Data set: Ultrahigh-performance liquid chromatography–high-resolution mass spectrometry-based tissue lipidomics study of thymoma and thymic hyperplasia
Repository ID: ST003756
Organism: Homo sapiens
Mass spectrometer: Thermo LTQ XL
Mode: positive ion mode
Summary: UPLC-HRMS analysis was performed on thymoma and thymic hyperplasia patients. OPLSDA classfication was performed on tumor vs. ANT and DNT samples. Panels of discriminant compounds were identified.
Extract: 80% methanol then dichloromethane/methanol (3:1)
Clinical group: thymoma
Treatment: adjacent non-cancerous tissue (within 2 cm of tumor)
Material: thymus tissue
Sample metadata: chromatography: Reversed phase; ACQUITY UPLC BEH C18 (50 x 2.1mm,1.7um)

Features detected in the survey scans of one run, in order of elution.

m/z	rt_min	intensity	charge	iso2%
114.091	16.59	5.7e3	-	-
229.199	16.59	3.2e3	-	-
915.819	16.60	1.7e4	-	-
872.678	16.60	1.1e4	-	-
385.342	16.60	7.7e3	-	-
175.163	16.60	7.5e3	-	-
890.806	16.60	5.2e3	-	-
455.420	16.60	5.0e3	-	-
466.399	16.60	4.1e3	-	-
324.217	16.62	6.7e3	-	-
163.133	16.62	6.5e3	-	-
709.515	16.62	6.4e3	-	-
764.575	16.62	4.9e3	-	-
199.961	16.63	1.7e4	-	-
385.338	16.63	9.2e3	-	-
384.316	16.63	5.4e3	-	-
505.436	16.63	5.0e3	-	-
946.839	16.63	4.7e3	-	-
855.686	16.63	4.6e3	-	-
912.799	16.65	2.8e4	1	-
898.706	16.65	1.3e4	-	-
940.831	16.65	1.2e4	1	-
384.323	16.65	9.1e3	-	-
486.470	16.65	8.4e3	-	-
891.741	16.65	7.1e3	-	-
434.323	16.65	6.8e3	-	-
882.701	16.65	5.1e3	-	-
199.958	16.67	1.7e4	-	-
102.869	16.67	1.6e4	-	-
978.847	16.67	1.5e4	-	-
929.756	16.67	1.5e4	1	-
945.730	16.67	1.4e4	1	-
865.725	16.67	1.3e4	1	-
384.371	16.67	1.2e4	-	-
873.862	16.67	9.2e3	-	-
907.714	16.67	5.9e3	-	-
135.002	16.67	5.1e3	-	-
387.356	16.67	4.2e3	-	-
936.799	16.68	1.1e4	-	-
839.710	16.68	9.5e3	-	-
152.070	16.68	9.5e3	-	-
955.770	16.68	5.5e3	-	-
471.451	16.68	4.4e3	-	-
134.987	16.68	4.4e3	-	-
872.748	16.70	3.0e4	-	-
429.397	16.70	1.5e4	-	-
720.552	16.70	6.0e3	-	-
174.128	16.70	5.4e3	-	-
813.694	16.71	5.9e3	-	-
827.710	16.73	2.4e4	1	-
385.363	16.73	7.3e3	-	-
900.884	16.74	3.8e4	-	-
900.709	16.74	3.3e4	1	-
199.961	16.74	2.7e4	-	-
848.850	16.74	2.0e4	-	-
870.703	16.74	1.9e4	-	-
225.203	16.76	2.8e4	2	-
384.336	16.76	2.7e4	-	-
849.805	16.76	2.5e4	-	-
916.808	16.76	1.8e4	1	93
901.688	16.76	1.7e4	-	-
384.368	16.76	1.2e4	-	-
426.320	16.76	8.6e3	-	-
190.894	16.76	7.6e3	-	-
151.061	16.76	6.5e3	-	-
338.332	16.77	2.1e4	-	-
875.658	16.77	2.1e4	-	-
874.537	16.77	1.5e4	-	-
212.196	16.77	1.4e4	-	-
198.008	16.77	1.2e4	-	-
241.599	16.77	1.1e4	-	-
221.916	16.77	1.1e4	-	-
218.825	16.77	9.3e3	-	-
792.345	16.77	7.9e3	-	-
283.353	16.77	6.0e3	-	-
212.149	16.77	5.4e3	-	-
903.840	16.79	4.0e4	-	-
869.700	16.79	3.7e4	-	-
905.823	16.79	2.7e4	-	-
218.950	16.79	2.4e4	-	-
273.494	16.79	2.0e4	-	-
429.509	16.79	1.9e4	-	-
822.795	16.79	1.8e4	-	-
966.391	16.79	1.7e4	-	-
944.825	16.79	1.7e4	1	-
338.327	16.79	1.6e4	-	-
618.491	16.79	1.4e4	-	-
199.965	16.79	1.3e4	-	-
875.598	16.79	1.3e4	-	-
601.486	16.79	1.1e4	-	-
984.835	16.79	1.1e4	-	-
875.152	16.79	1.1e4	-	-
315.557	16.79	1.1e4	-	-
198.170	16.79	9.4e3	-	-
339.333	16.79	8.1e3	-	-
603.495	16.79	7.3e3	-	-
874.697	16.80	3.8e4	1	-
900.684	16.80	2.2e4	-	-
799.837	16.80	2.0e4	-	-
1045.853	16.80	1.5e4	1	-
225.454	16.80	1.4e4	-	-
874.586	16.80	1.4e4	3	-
283.839	16.80	8.2e3	-	-
283.548	16.80	8.2e3	-	-
577.488	16.80	7.5e3	-	-
883.776	16.80	7.3e3	-	-
901.895	16.82	1.9e4	-	-
901.709	16.82	1.4e4	-	-
856.777	16.82	1.4e4	-	-
384.372	16.82	9.7e3	-	-
241.601	16.82	8.5e3	-	-
943.824	16.82	7.4e3	-	-
199.959	16.83	2.1e4	-	-
855.732	16.83	1.2e4	-	-
843.684	16.83	1.1e4	-	-
339.337	16.83	1.0e4	-	-
977.835	16.83	8.9e3	-	-
931.838	16.85	1.7e4	-	-
875.661	16.85	1.3e4	-	-
718.538	16.85	5.1e3	-	-
979.851	16.86	1.1e4	-	-
391.291	16.86	7.9e3	-	-
919.711	16.86	6.1e3	-	-
928.855	16.88	2.0e4	-	-
103.205	16.88	1.7e4	-	-
195.123	16.88	6.6e3	-	-
906.830	16.88	6.5e3	-	-
265.144	16.88	5.4e3	-	-
103.316	16.88	5.0e3	-	-
900.901	16.89	9.6e3	-	-
806.724	16.89	7.8e3	-	-
267.983	16.89	6.4e3	-	-
384.375	16.89	5.3e3	-	-
139.058	16.89	4.2e3	-	-
914.814	16.91	3.9e4	1	-
901.742	16.91	1.1e4	-	-
601.451	16.91	7.9e3	-	-
100.075	16.91	4.2e3	-	-
901.764	16.92	1.5e4	-	-
199.956	16.92	1.2e4	-	-
916.846	16.92	1.1e4	-	-
867.742	16.92	8.7e3	1	-
384.382	16.92	7.4e3	-	-
296.259	16.92	6.7e3	-	-
841.725	16.92	6.1e3	-	-
940.832	16.92	5.9e3	-	-
141.113	16.92	5.8e3	-	-
429.391	16.92	5.4e3	-	-
942.848	16.94	1.3e4	1	-
250.972	16.94	7.5e3	-	-
444.423	16.94	6.2e3	-	-
931.769	16.94	4.7e3	-	-
916.829	16.95	3.0e4	1	-
265.196	16.95	7.2e3	-	-
423.305	16.95	6.6e3	-	-
893.754	16.95	6.5e3	-	-
909.730	16.95	6.1e3	-	-
920.719	16.95	5.4e3	-	-
575.476	16.95	4.8e3	-	-
429.419	16.97	7.0e3	-	-
135.003	16.97	5.4e3	-	-
384.336	16.98	2.8e4	-	-
121.120	16.98	1.3e4	-	-
429.392	16.98	9.9e3	-	-
385.360	16.98	6.8e3	-	-
273.254	17.00	8.2e3	-	-
111.091	17.00	6.9e3	-	-
430.416	17.00	6.9e3	-	-
116.107	17.00	6.0e3	-	-
876.749	17.01	2.5e4	1	-
877.012	17.01	8.5e3	-	-
920.826	17.01	8.4e3	1	-
199.910	17.01	4.5e3	-	-
125.986	17.01	4.5e3	-	-
198.089	17.03	3.5e4	-	-
100.650	17.03	2.3e4	-	-
877.864	17.03	1.9e4	-	-
944.861	17.03	1.4e4	1	-
384.331	17.03	1.2e4	-	-
877.945	17.03	1.1e4	-	-
241.589	17.03	7.6e3	-	-
945.842	17.03	6.4e3	-	-
119.089	17.03	6.3e3	-	-
124.039	17.03	4.8e3	-	-
219.203	17.04	2.3e4	-	-
103.205	17.04	1.9e4	3	-
225.707	17.04	1.6e4	-	-
103.429	17.04	1.6e4	-	-
338.329	17.04	1.4e4	-	-
957.865	17.04	1.3e4	-	-
219.454	17.04	1.3e4	-	-
903.882	17.04	1.2e4	-	-
918.821	17.04	1.0e4	-	-
225.958	17.04	9.2e3	-	-
618.463	17.04	9.2e3	-	-
986.909	17.04	8.4e3	-	-
315.544	17.04	7.4e3	-	-
909.796	17.04	7.1e3	-	-
877.642	17.04	6.5e3	-	-
755.443	17.04	5.9e3	-	-
190.886	17.04	5.4e3	-	-
792.347	17.04	5.2e3	-	-
949.763	17.04	5.0e3	-	-
524.615	17.04	4.5e3	-	-
198.088	17.06	3.6e4	-	-
855.741	17.06	3.5e4	1	-
905.857	17.06	2.7e4	-	-
429.490	17.06	1.5e4	-	-
273.494	17.06	1.4e4	-	-
903.730	17.06	1.3e4	-	-
966.348	17.06	1.3e4	-	-
872.720	17.06	1.2e4	-	-
1047.866	17.06	8.6e3	1	-
384.323	17.06	8.4e3	-	-
960.892	17.06	7.8e3	-	-
190.106	17.06	7.1e3	-	-
980.862	17.06	6.6e3	-	-
720.553	17.06	6.6e3	-	-
604.495	17.06	6.0e3	-	-
858.791	17.07	1.8e4	1	-
946.843	17.07	1.1e4	1	-
832.775	17.07	1.0e4	-	-
384.365	17.07	8.6e3	-	-
885.805	17.07	7.5e3	-	-
338.321	17.07	7.4e3	-	-
577.447	17.07	5.5e3	-	-
283.937	17.07	4.5e3	-	-
933.853	17.09	1.1e4	-	-
902.919	17.09	9.1e3	-	-
339.335	17.09	8.3e3	-	-
1073.884	17.09	7.2e3	-	-
458.439	17.09	6.4e3	-	-
117.102	17.09	4.1e3	-	-
871.715	17.10	1.7e4	-	-
902.740	17.10	1.3e4	-	-
933.785	17.10	7.4e3	-	-
886.788	17.10	6.8e3	-	-
121.120	17.12	1.4e4	-	-
199.956	17.12	8.3e3	-	-
920.847	17.12	5.4e3	-	-
338.334	17.13	1.7e4	-	-
429.372	17.13	8.1e3	-	-
385.359	17.13	6.6e3	-	-
881.826	17.13	5.1e3	-	-
860.807	17.15	7.2e3	-	-
197.129	17.15	4.7e3	-	-
172.152	17.15	4.3e3	-	-
955.851	17.16	1.2e4	-	-
900.779	17.16	7.8e3	-	-
895.771	17.16	5.7e3	-	-
834.790	17.16	5.5e3	1	-
161.071	17.16	3.8e3	-	-
876.773	17.18	3.1e4	1	-
918.847	17.18	3.0e4	-	-
876.861	17.18	1.2e4	-	-
966.362	17.18	6.2e3	-	-
808.774	17.18	4.7e3	-	-
960.904	17.18	3.9e3	-	-
916.830	17.20	3.8e4	-	-
384.335	17.20	2.7e4	1	-
861.810	17.20	5.3e3	-	-
577.486	17.20	4.8e3	-	-
930.824	17.21	6.7e3	-	-
877.740	17.21	5.7e3	-	-
946.854	17.21	5.1e3	-	-
869.700	17.21	4.4e3	-	-
191.086	17.21	3.3e3	-	-
878.788	17.23	7.9e3	-	-
869.756	17.23	4.5e3	-	-
859.797	17.23	4.3e3	-	-
315.552	17.23	3.9e3	-	-
132.065	17.23	3.5e3	-	-
919.848	17.24	1.2e4	-	-
158.964	17.24	5.8e3	-	-
782.721	17.24	4.5e3	-	-
384.370	17.26	1.0e4	-	-
199.956	17.26	5.1e3	-	-
134.986	17.27	5.5e3	-	-
190.890	17.27	2.9e3	-	-
384.324	17.29	1.1e4	-	-
429.500	17.29	7.3e3	-	-
429.432	17.29	3.9e3	-	-
795.725	17.29	3.8e3	-	-
806.723	17.29	3.5e3	-	-
194.060	17.29	3.3e3	-	-
241.595	17.29	3.0e3	-	-
958.878	17.31	2.4e4	-	-
103.429	17.31	1.6e4	-	-
935.802	17.31	9.8e3	1	-
951.775	17.31	7.0e3	-	-
103.653	17.31	4.8e3	-	-
178.037	17.31	3.8e3	-	-
158.118	17.31	3.5e3	-	-
925.760	17.32	3.2e4	1	21
956.861	17.32	2.1e4	-	-
899.745	17.32	1.3e4	-	-
100.762	17.32	1.0e4	-	-
166.086	17.32	4.8e3	-	-
905.794	17.32	4.7e3	-	-
948.857	17.32	3.9e3	-	-
226.211	17.32	3.9e3	-	-
279.094	17.32	3.7e3	-	-
645.428	17.32	3.6e3	-	-
174.113	17.32	3.2e3	-	-
123.091	17.32	3.1e3	-	-
598.574	17.32	3.0e3	-	-
853.804	17.34	4.0e4	1	-
884.775	17.34	1.4e4	1	-
905.766	17.34	6.8e3	-	-
886.821	17.34	5.3e3	1	65
272.938	17.34	3.9e3	-	-
736.544	17.34	3.4e3	-	-
522.596	17.34	3.4e3	-	-
860.806	17.35	7.5e3	-	-
902.849	17.35	4.6e3	-	-
357.319	17.35	4.2e3	-	-
630.752	17.35	3.9e3	-	-
904.888	17.37	6.6e3	-	-
384.381	17.37	5.7e3	-	-
952.779	17.37	5.0e3	-	-
857.756	17.37	4.0e3	1	-
151.096	17.37	2.9e3	-	-
883.772	17.38	2.3e4	-	-
854.820	17.38	4.4e3	-	-
103.094	17.38	4.3e3	-	-
121.125	17.40	1.4e4	-	-
434.323	17.40	1.2e4	-	-
121.127	17.40	3.8e3	-	-
429.392	17.42	1.0e4	1	-
945.868	17.42	3.9e3	-	-
429.415	17.43	8.7e3	-	-
836.805	17.43	4.8e3	1	-
144.065	17.43	4.3e3	-	-
128.070	17.43	3.6e3	-	-
131.117	17.43	3.4e3	-	-
271.227	17.43	3.0e3	-	-
892.831	17.45	2.0e4	1	-
900.748	17.45	7.1e3	-	-
862.820	17.45	5.2e3	1	-
684.616	17.45	3.0e3	-	-
866.815	17.46	1.3e4	1	-
197.027	17.46	3.7e3	-	-
601.401	17.46	3.4e3	-	-
198.090	17.48	1.3e4	-	-
121.120	17.48	1.2e4	-	-
384.386	17.50	6.0e3	-	-
295.004	17.50	5.2e3	-	-
894.836	17.50	3.6e3	-	-
241.606	17.50	3.2e3	-	-
406.315	17.51	3.8e3	-	-
300.201	17.51	3.5e3	-	-
385.341	17.55	6.4e3	-	-
937.818	17.56	5.6e3	1	-
616.076	17.56	4.9e3	-	-
284.332	17.56	3.3e3	-	-
352.321	17.56	3.1e3	-	-
392.293	17.56	3.1e3	-	-
157.133	17.56	3.1e3	-	-
959.881	17.58	1.7e4	-	-
384.375	17.58	7.8e3	-	-
912.806	17.58	3.6e3	-	-
881.834	17.59	2.2e4	1	-
885.787	17.59	3.9e3	-	-
267.983	17.59	3.2e3	-	-
953.793	17.59	3.1e3	1	-
619.525	17.59	3.1e3	-	-
384.364	17.61	1.3e4	1	-
984.893	17.61	6.4e3	1	-
663.459	17.61	5.3e3	-	-
927.776	17.61	3.6e3	-	-
962.902	17.61	3.4e3	-	-
114.054	17.61	2.9e3	-	-
172.097	17.63	3.6e3	-	-
359.011	17.63	3.0e3	-	-
318.960	17.63	3.0e3	-	-
199.958	17.64	3.2e3	-	-
299.306	17.64	3.0e3	-	-
338.319	17.66	4.3e3	-	-
480.414	17.66	3.9e3	-	-
821.741	17.68	4.4e3	-	-
908.777	17.68	4.4e3	-	-
294.982	17.68	4.3e3	-	-
429.341	17.68	3.8e3	-	-
188.128	17.68	3.5e3	-	-
384.386	17.69	5.6e3	-	-
279.093	17.69	4.2e3	-	-
920.862	17.71	1.9e4	1	-
894.847	17.71	1.1e4	1	-
407.339	17.71	3.9e3	-	-
121.128	17.71	3.5e3	-	-
339.328	17.71	2.8e3	-	-
198.087	17.72	1.3e4	-	-
429.516	17.72	6.2e3	-	-
901.814	17.72	5.1e3	-	-
966.406	17.72	4.6e3	-	-
385.332	17.72	4.5e3	-	-
1047.796	17.72	3.4e3	-	-
105.069	17.72	3.3e3	-	-
300.202	17.72	3.3e3	-	-
189.087	17.72	3.1e3	-	-
